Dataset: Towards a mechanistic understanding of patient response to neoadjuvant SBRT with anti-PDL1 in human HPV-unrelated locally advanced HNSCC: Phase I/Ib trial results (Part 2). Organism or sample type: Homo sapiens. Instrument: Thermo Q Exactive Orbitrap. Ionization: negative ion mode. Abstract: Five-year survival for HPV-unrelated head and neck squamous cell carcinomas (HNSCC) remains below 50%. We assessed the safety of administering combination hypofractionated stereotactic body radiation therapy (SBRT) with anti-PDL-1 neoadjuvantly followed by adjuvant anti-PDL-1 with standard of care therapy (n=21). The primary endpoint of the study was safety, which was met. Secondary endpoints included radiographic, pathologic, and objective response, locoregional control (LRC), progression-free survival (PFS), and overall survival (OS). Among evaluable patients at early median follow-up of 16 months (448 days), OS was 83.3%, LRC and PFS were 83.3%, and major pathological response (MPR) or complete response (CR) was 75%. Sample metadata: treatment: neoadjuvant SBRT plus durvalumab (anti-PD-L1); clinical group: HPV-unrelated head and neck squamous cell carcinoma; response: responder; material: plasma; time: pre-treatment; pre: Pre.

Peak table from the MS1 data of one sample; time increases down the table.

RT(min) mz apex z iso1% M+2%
1.25 176.949 9.4e3 - - -
1.25 204.063 9.3e3 - - -
1.25 144.040 6.7e3 - - -
1.25 144.029 5.6e3 - - -
1.25 151.014 5.0e3 - - -
1.26 160.976 5.2e4 - - -
1.26 232.059 3.8e4 - - -
1.26 299.802 2.5e4 - - -
1.26 118.898 1.7e4 - - -
1.26 156.040 1.3e4 - - -
1.26 131.035 1.1e4 - - -
1.26 218.959 1.0e4 - - -
1.26 232.975 8.2e3 - - -
1.26 205.072 7.7e3 - - -
1.26 197.042 7.6e3 - - -
1.26 180.041 7.2e3 - - -
1.26 144.110 6.3e3 - - -
1.26 192.964 6.1e3 - - -
1.27 183.065 9.6e3 - - -
1.29 208.960 1.6e4 - - -
1.29 174.946 8.3e3 - - -
1.29 174.969 6.2e3 - - -
1.30 108.027 6.1e3 - - -
1.31 129.017 6.0e3 - - -
1.31 139.039 5.5e3 - - -
1.32 106.927 1.6e4 - - -
1.32 148.918 1.4e4 - - -
1.32 146.938 1.3e4 - - -
1.32 85.998 1.2e4 - - -
1.32 194.056 8.7e3 - - -
1.32 292.945 8.6e3 - - -
1.32 92.928 7.3e3 - - -
1.32 177.077 5.5e3 - - -
1.33 97.003 4.1e4 - - -
1.33 131.035 1.2e4 - - -
1.34 93.008 5.8e4 - - -
1.34 187.097 3.1e4 - - -
1.34 214.072 7.0e3 - - -
1.34 158.938 6.7e3 - - -
1.34 100.014 5.8e3 - - -
1.34 218.982 5.1e3 - - -
1.35 115.014 2.7e4 - - -
1.35 264.836 8.4e3 - - -
1.35 79.016 5.3e3 - - -
1.36 91.029 2.0e5 - - -
1.36 111.019 9.0e4 - - -
1.36 108.019 8.3e4 - - -
1.36 96.008 6.7e4 - - -
1.36 88.987 3.7e4 - - -
1.36 119.024 2.9e4 - - -
1.36 147.044 2.6e4 - - -
1.36 91.930 1.8e4 - - -
1.36 136.931 1.7e4 - - -
1.36 112.003 1.6e4 - - -
1.36 190.928 1.5e4 - - -
1.36 222.955 1.0e4 - - -
1.36 208.939 1.0e4 - - -
1.36 115.002 7.6e3 - - -
1.36 224.938 7.4e3 - - -
1.36 319.050 7.3e3 - - -
1.36 109.998 7.1e3 - - -
1.36 222.030 6.8e3 - - -
1.36 159.040 6.7e3 - - -
1.36 207.077 6.6e3 - - -
1.36 112.026 6.0e3 - - -
1.36 140.001 5.9e3 - - -
1.36 257.819 5.5e3 - - -
1.36 134.071 5.3e3 - - -
1.36 109.014 5.2e3 - - -
1.36 167.056 5.0e3 - - -
1.37 72.992 7.5e4 - - -
1.37 96.019 2.1e4 - - -
1.37 117.029 1.6e4 - - -
1.37 194.923 9.6e3 - - -
1.37 89.034 8.5e3 - - -
1.37 154.025 8.0e3 - - -
1.37 83.995 5.3e3 - - -
1.37 145.024 5.1e3 - - -
1.37 135.038 4.6e3 - - -
1.38 90.932 2.7e4 - - -
1.39 178.050 6.3e4 - - -
1.39 190.050 6.5e3 - - -
1.41 174.889 3.6e4 - - -
1.41 123.008 6.3e3 - - -
1.41 169.122 6.2e3 - - -
1.41 306.960 5.4e3 - - -
1.41 76.011 5.2e3 - - -
1.42 118.926 2.5e4 - - -
1.42 83.012 5.6e3 - - -
1.42 177.077 5.6e3 - - -
1.42 146.965 4.4e3 - - -
1.42 101.974 5.8e3 - - -
1.43 172.957 2.1e4 - - -
1.43 243.909 1.2e4 - - -
1.43 107.925 8.5e3 - - -
1.43 183.987 7.6e3 - - -
1.43 199.097 6.5e3 - - -
1.43 240.910 5.5e3 - - -
1.44 91.029 1.7e5 - - -
1.44 227.916 1.9e4 - - -
1.44 204.980 1.2e4 - - -
1.44 98.043 1.0e4 - - -
1.44 182.045 7.6e3 - - -
1.44 96.976 6.2e3 - - -
1.44 197.903 5.6e3 - - -
1.45 116.971 5.5e3 - - -
1.46 325.818 7.7e3 - - -
1.47 91.029 1.9e5 - - -
1.47 181.991 1.5e5 1 8 -
1.47 163.951 2.7e4 - - -
1.47 99.924 2.6e4 - - -
1.47 106.013 9.5e3 - - -
1.47 104.010 9.0e3 - - -
1.47 154.946 7.9e3 - - -
1.47 144.029 7.8e3 - - -
1.47 134.071 7.4e3 - - -
1.47 129.018 7.1e3 - - -
1.47 115.002 6.4e3 - - -
1.47 116.042 5.3e3 - - -
1.47 170.081 5.1e3 - - -
1.47 197.807 2.7e4 - - -
1.47 195.810 2.3e4 - - -
1.47 150.888 1.9e4 - - -
1.47 126.018 1.4e4 - - -
1.47 162.933 1.3e4 - - -
1.47 199.804 1.1e4 - - -
1.47 200.836 1.1e4 - - -
1.47 165.836 9.9e3 - - -
1.47 218.982 6.3e3 - - -
1.47 255.822 5.6e3 - - -
1.47 226.965 5.1e3 - - -
1.47 154.050 4.8e3 - - -
1.48 206.861 5.3e4 - - -
1.48 140.985 3.9e4 - - -
1.48 165.055 2.5e4 - - -
1.48 163.839 1.0e4 - - -
1.48 153.867 8.2e3 - - -
1.48 171.040 6.3e3 - - -
1.49 76.986 5.7e4 - - -
1.49 141.029 2.7e4 - - -
1.49 130.013 6.9e3 - - -
1.49 109.998 6.2e3 - - -
1.49 121.941 6.2e3 - - -
1.49 173.056 5.4e3 - - -
1.49 165.931 5.0e3 - - -
1.50 189.091 9.5e4 1 16 -
1.51 233.012 1.1e4 - - -
1.52 131.000 4.8e3 - - -
1.52 153.055 4.8e3 - - -
1.52 128.009 4.1e3 - - -
1.53 231.123 4.4e3 - - -
1.54 131.035 1.1e4 - - -
1.54 107.995 7.7e3 - - -
1.55 192.927 1.3e4 - - -
1.55 129.017 6.4e3 - - -
1.55 168.102 5.4e3 - - -
1.55 147.055 4.6e3 - - -
1.57 159.030 6.6e3 - - -
1.59 216.033 8.0e4 1 8 -
1.59 103.002 3.9e4 - - -
1.59 118.965 3.2e4 - - -
1.59 117.018 2.6e4 - - -
1.59 145.051 1.6e4 - - -
1.59 189.989 1.4e4 - - -
1.59 80.915 1.2e4 - - -
1.59 118.013 8.6e3 - - -
1.59 116.971 6.8e3 - - -
1.59 129.017 6.6e3 - - -
1.59 126.934 5.8e3 - - -
1.59 154.927 5.0e3 - - -
1.60 91.029 1.8e5 - - -
1.60 73.039 4.0e4 - - -
1.60 128.045 1.2e4 - - -
1.60 216.853 7.8e3 - - -
1.60 199.133 7.7e3 - - -
1.60 83.012 5.8e3 - - -
1.60 105.029 5.7e3 - - -
1.60 109.028 4.8e3 - - -
1.61 377.005 7.0e3 - - -
1.62 188.985 2.1e5 - - -
1.62 207.101 1.7e4 - - -
1.62 190.981 9.9e3 - - -
1.62 337.022 8.0e3 - - -
1.62 338.020 8.0e3 - - -
1.62 264.836 6.2e3 - - -
1.62 169.122 6.0e3 - - -
1.63 142.899 7.3e4 - - -
1.63 99.027 1.5e4 - - -
1.63 222.089 1.4e4 - - -
1.63 285.098 1.1e4 - - -
1.63 179.107 1.1e4 - - -
1.63 214.948 9.9e3 - - -
1.63 149.060 9.3e3 - - -
1.63 218.949 8.8e3 - - -
1.63 210.900 8.5e3 - - -
1.63 96.027 7.8e3 - - -
1.63 173.117 6.8e3 - - -
1.63 146.071 4.8e3 - - -
1.63 236.100 8.4e4 1 8 -
1.63 142.019 7.5e3 - - -
